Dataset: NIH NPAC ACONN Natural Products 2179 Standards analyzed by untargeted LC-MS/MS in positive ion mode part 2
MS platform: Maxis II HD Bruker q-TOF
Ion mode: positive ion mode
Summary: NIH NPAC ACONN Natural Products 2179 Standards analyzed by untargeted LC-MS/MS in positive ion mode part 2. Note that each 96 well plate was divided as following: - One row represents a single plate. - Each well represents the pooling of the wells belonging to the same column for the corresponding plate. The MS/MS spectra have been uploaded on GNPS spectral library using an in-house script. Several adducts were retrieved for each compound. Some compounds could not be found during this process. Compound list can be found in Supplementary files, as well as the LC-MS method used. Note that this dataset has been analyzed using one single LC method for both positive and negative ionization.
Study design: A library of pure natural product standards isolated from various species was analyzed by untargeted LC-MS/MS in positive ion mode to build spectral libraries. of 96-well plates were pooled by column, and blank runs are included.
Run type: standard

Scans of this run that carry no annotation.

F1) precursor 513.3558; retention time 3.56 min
mz,intensity
107.086,28
121.104,24
125.096,20
131.084,25
133.100,19
149.095,37
159.081,20
159.118,19
173.097,20
173.130,36
191.146,19
219.174,41
398.289,19
399.293,56
435.329,71
453.336,100
454.344,64
513.358,69

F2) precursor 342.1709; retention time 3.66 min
mz,intensity
81.069,35
98.979,35
119.084,30
133.100,30
147.036,41
152.990,46
156.098,32
157.113,28
177.062,24
181.104,23
191.001,26
192.008,21
209.016,52
219.121,37
255.151,100
264.159,43
274.138,23
303.168,30

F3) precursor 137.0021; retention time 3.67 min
mz,intensity
76.997,6
77.988,20
86.002,20
86.992,77
87.997,11
95.009,100
95.999,57
97.004,7
102.955,5
104.013,41
108.874,3
116.004,12
118.949,4

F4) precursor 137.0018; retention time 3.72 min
mz,intensity
76.992,6
77.973,6
77.988,41
78.977,6
79.012,6
80.013,5
86.003,34
86.993,92
87.999,12
90.001,4
90.885,4
95.009,100
95.998,86
104.015,48
104.112,7
105.008,7
109.969,4
125.012,20

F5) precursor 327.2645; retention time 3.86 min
mz,intensity
77.006,10
85.098,9
91.054,11
93.069,11
95.086,16
110.064,31
120.916,17
128.071,95
152.953,10
171.916,10
188.923,28
200.205,13
226.172,11
226.214,38
240.231,100
249.193,14
249.935,14
259.898,13

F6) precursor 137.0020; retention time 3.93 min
mz,intensity
76.998,10
77.988,35
79.025,5
85.930,4
86.005,32
86.993,96
87.928,6
87.998,6
93.047,4
95.009,100
95.999,75
97.007,6
97.912,3
102.950,4
104.015,50
105.016,11
107.001,4
116.007,4

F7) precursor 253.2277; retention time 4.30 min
mz,intensity
71.059,13
95.008,2
95.089,3
124.097,4
133.104,5
137.927,3
145.100,4
151.965,7
170.917,11
174.914,5
182.191,4
188.926,8
192.921,18
253.227,100

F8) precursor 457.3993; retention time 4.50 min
mz,intensity
95.085,6
110.060,8
128.069,17
145.102,4
146.081,10
183.175,4
226.216,6
240.200,16
240.232,100
241.237,16
327.267,4
345.273,7
457.400,51

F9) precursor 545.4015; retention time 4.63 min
mz,intensity
75.014,3
109.096,4
119.087,4
137.137,3
149.130,3
163.155,4
164.939,4
195.176,3
196.951,3
215.179,3
267.001,4
331.305,3
336.287,5
409.165,4
510.475,3
528.457,5
528.489,6
545.405,100

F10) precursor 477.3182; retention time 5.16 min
mz,intensity
112.015,1
118.963,1
131.061,1
133.066,1
149.095,1
170.960,1
186.996,1
228.878,2
235.058,1
283.260,1
297.235,1
333.914,1
355.836,1
365.196,11
366.198,2
421.249,1
461.431,1
477.321,100

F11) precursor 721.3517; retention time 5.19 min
mz,intensity
116.044,68
202.043,66
269.113,72
285.204,91
300.311,70
320.153,71
355.063,63
367.172,63
413.208,66
481.966,75
495.686,74
496.265,66
553.449,80
561.274,83
562.297,69
587.282,100
659.594,80
718.653,77

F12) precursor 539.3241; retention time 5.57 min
mz,intensity
282.276,8
283.283,18
327.814,3
371.163,11
372.165,7
438.358,3
441.218,18
497.071,3
497.280,100
498.283,27
499.275,16
500.275,8
539.323,57

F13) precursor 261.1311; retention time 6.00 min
mz,intensity
91.056,4
116.972,5
121.007,5
130.078,4
133.062,4
154.969,6
156.964,5
162.087,6
166.967,7
170.996,20
180.992,7
190.102,5
194.010,4
228.881,5
232.994,5
234.978,5
245.148,7
261.130,100

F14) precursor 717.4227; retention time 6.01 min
mz,intensity
137.096,5
151.112,12
193.159,10
228.150,3
441.218,11
497.281,100
498.285,29
499.294,3
717.431,47

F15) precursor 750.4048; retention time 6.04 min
mz,intensity
693.351,15
694.355,5
695.357,5
709.383,100
710.387,37
711.382,34
712.386,3

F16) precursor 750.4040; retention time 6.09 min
mz,intensity
331.149,3
387.209,3
693.353,13
694.354,6
695.356,5
709.383,100
710.386,35
711.383,34
712.387,3

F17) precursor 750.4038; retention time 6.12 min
mz,intensity
333.068,3
387.211,4
653.328,3
693.353,16
694.356,6
695.351,5
709.384,100
710.389,36
711.385,30
712.389,4

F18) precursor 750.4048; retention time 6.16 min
mz,intensity
331.142,3
653.324,3
693.350,15
694.361,6
695.359,5
709.385,100
710.386,37
711.381,36

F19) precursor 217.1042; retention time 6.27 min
mz,intensity
80.946,22
96.897,4
135.925,6
147.944,10
153.932,10
217.105,100

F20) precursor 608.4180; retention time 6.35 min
mz,intensity
82.929,1
90.979,1
140.059,1
162.996,4
174.040,1
200.103,2
218.915,1
219.905,1
283.264,2
324.286,2
332.187,2
339.930,1
348.155,1
357.164,2
441.172,1
462.336,1
473.334,2
608.424,100

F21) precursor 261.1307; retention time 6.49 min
mz,intensity
107.043,4
119.088,6
128.067,4
131.046,5
138.956,5
152.951,7
156.959,4
162.984,5
170.948,4
171.000,30
172.957,10
194.012,17
228.899,16
237.905,7
245.159,7
256.056,4
256.877,4
261.131,100

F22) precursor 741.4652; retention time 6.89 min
mz,intensity
147.119,4
251.050,4
307.111,7
327.079,20
383.142,38
384.144,9
439.205,63
440.207,13
495.269,93
496.271,26
551.332,53
552.337,13
607.395,66
608.400,18
663.458,100
664.461,34
665.461,6
685.440,5

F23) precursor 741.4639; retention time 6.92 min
mz,intensity
307.110,4
327.076,9
383.139,37
384.146,4
439.203,49
440.217,7
495.267,100
496.271,21
497.263,4
551.333,40
552.337,12
607.393,70
608.404,19
609.412,4
663.455,93
664.466,36
665.464,8
685.441,10

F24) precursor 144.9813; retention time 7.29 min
mz,intensity
90.935,11
98.952,4
108.944,5
118.942,15
121.967,100
131.963,20

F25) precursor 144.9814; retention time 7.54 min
mz,intensity
80.940,13
98.950,14
103.954,7
108.942,5
121.966,100
131.961,41

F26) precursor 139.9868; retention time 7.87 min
mz,intensity
74.892,6
75.944,6
85.942,10
87.997,10
88.951,7
93.954,14
97.004,8
99.005,6
101.940,5
105.005,7
106.016,7
110.988,5
111.967,5
116.972,100
118.971,6
119.951,4
126.952,5
126.969,7

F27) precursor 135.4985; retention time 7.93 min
mz,intensity
71.928,13
72.937,25
76.997,25
77.985,24
86.002,38
86.995,28
87.924,9
90.947,72
90.999,10
95.010,100
95.998,61
100.981,13
104.013,38
105.004,16
108.960,21
116.910,10
125.014,9
130.967,11

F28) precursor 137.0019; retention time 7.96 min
mz,intensity
76.996,5
77.987,29
86.003,35
86.993,99
87.997,5
95.009,100
95.999,92
97.003,4
99.006,7
104.014,45
105.006,4
108.010,6
109.990,4
116.006,24
125.009,9

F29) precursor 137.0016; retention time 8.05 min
mz,intensity
76.998,6
77.987,24
86.004,30
86.992,100
95.009,67
95.998,93
97.001,12
99.006,6
104.013,63
109.987,4
116.005,19
120.933,3
125.011,13

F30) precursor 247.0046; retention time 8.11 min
mz,intensity
90.902,10
99.005,3
125.002,19
125.975,3
140.997,17
143.012,53
143.984,25
153.895,13
157.011,4
159.007,100
168.917,16
168.992,21
171.904,30
171.985,4
186.928,54
187.002,45
189.918,10

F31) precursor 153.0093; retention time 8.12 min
mz,intensity
72.937,23
78.995,28
79.020,19
90.948,27
97.007,100
104.995,26
106.976,12
108.958,11
109.012,8
110.019,16
118.017,9
122.968,10
123.008,19
135.928,7
139.001,7
140.980,33
141.018,21
141.989,8

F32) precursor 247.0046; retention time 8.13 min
mz,intensity
90.903,7
97.006,7
109.977,5
125.001,20
125.972,10
140.995,12
142.972,5
143.011,46
143.983,42
153.894,22
159.007,100
168.919,28
168.992,37
171.905,35
171.979,5
186.929,42
187.002,60
189.918,8

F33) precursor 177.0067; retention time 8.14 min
mz,intensity
76.997,6
77.990,8
79.017,3
86.004,31
86.995,9
87.996,5
95.009,100
96.005,30
97.004,6
104.015,43
105.013,7
108.996,3
116.005,25
117.003,21
118.000,8
125.010,9
126.008,11
147.008,11

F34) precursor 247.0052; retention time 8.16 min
mz,intensity
90.904,9
99.005,8
125.001,24
125.971,8
126.924,6
140.996,26
143.012,53
143.984,26
153.893,16
155.894,4
159.007,100
168.917,24
168.991,28
171.905,29
186.885,4
186.928,58
187.002,64
189.914,8

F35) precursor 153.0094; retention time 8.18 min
mz,intensity
70.957,13
78.997,42
79.021,27
87.905,24
90.946,46
97.007,100
101.013,35
104.997,29
108.956,23
108.990,29
110.018,25
118.018,19
120.941,18
123.009,49
138.952,24
139.000,19
140.979,60
141.014,39

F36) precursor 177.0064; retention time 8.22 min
mz,intensity
77.989,7
86.004,40
86.995,22
87.997,9
95.009,100
96.006,37
97.004,5
104.014,48
105.014,10
107.000,5
108.994,7
116.006,30
117.002,5
118.000,10
125.010,14
126.009,8
146.007,11
147.006,11

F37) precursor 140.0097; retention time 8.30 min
mz,intensity
76.962,12
78.997,33
79.019,9
87.996,11
88.990,17
92.990,4
97.006,100
98.986,7
99.003,46
106.009,7
108.995,9
117.014,12
122.986,6
123.973,9
124.965,52
126.956,7
129.969,11

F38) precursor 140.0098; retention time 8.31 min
mz,intensity
78.995,71
79.021,11
80.990,17
86.006,11
92.981,15
97.008,72
99.004,100
110.013,24
110.986,7
115.021,10
117.017,8
122.890,14
124.953,38
125.972,32
126.967,12
128.942,7

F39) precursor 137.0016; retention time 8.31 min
mz,intensity
76.999,5
77.987,26
78.996,9
86.001,19
86.993,63
87.930,5
95.008,100
95.977,5
95.998,68
97.007,19
99.002,6
102.954,10
103.927,4
104.015,68
107.968,6
109.991,11
116.004,10
120.962,9

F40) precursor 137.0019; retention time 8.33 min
mz,intensity
71.005,4
76.996,8
77.988,50
78.012,3
86.002,34
86.993,100
88.001,19
90.950,3
93.926,3
95.008,82
95.999,66
97.007,17
99.006,4
100.991,6
104.015,47
107.987,3
116.007,14
125.014,9

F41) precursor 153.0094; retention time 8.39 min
mz,intensity
70.960,10
72.937,11
78.997,33
79.020,14
87.904,18
90.947,23
97.008,100
101.013,21
108.988,12
109.011,8
110.019,9
123.008,19
126.999,9
139.002,11
140.977,27
141.015,24
142.995,9
150.948,10

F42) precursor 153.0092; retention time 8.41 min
mz,intensity
78.996,55
79.022,27
87.905,16
88.992,9
90.948,16
97.007,100
101.016,23
104.995,26
108.987,12
109.013,15
110.018,22
115.017,10
118.014,8
123.010,25
138.957,10
140.980,37
141.015,23
141.989,13

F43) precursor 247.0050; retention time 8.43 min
mz,intensity
78.995,5
90.903,4
99.001,6
124.982,4
125.002,26
126.924,7
127.000,6
140.998,29
143.011,45
143.983,31
153.893,21
159.007,100
168.918,23
168.990,35
170.968,4
171.905,23
186.929,39
187.002,71
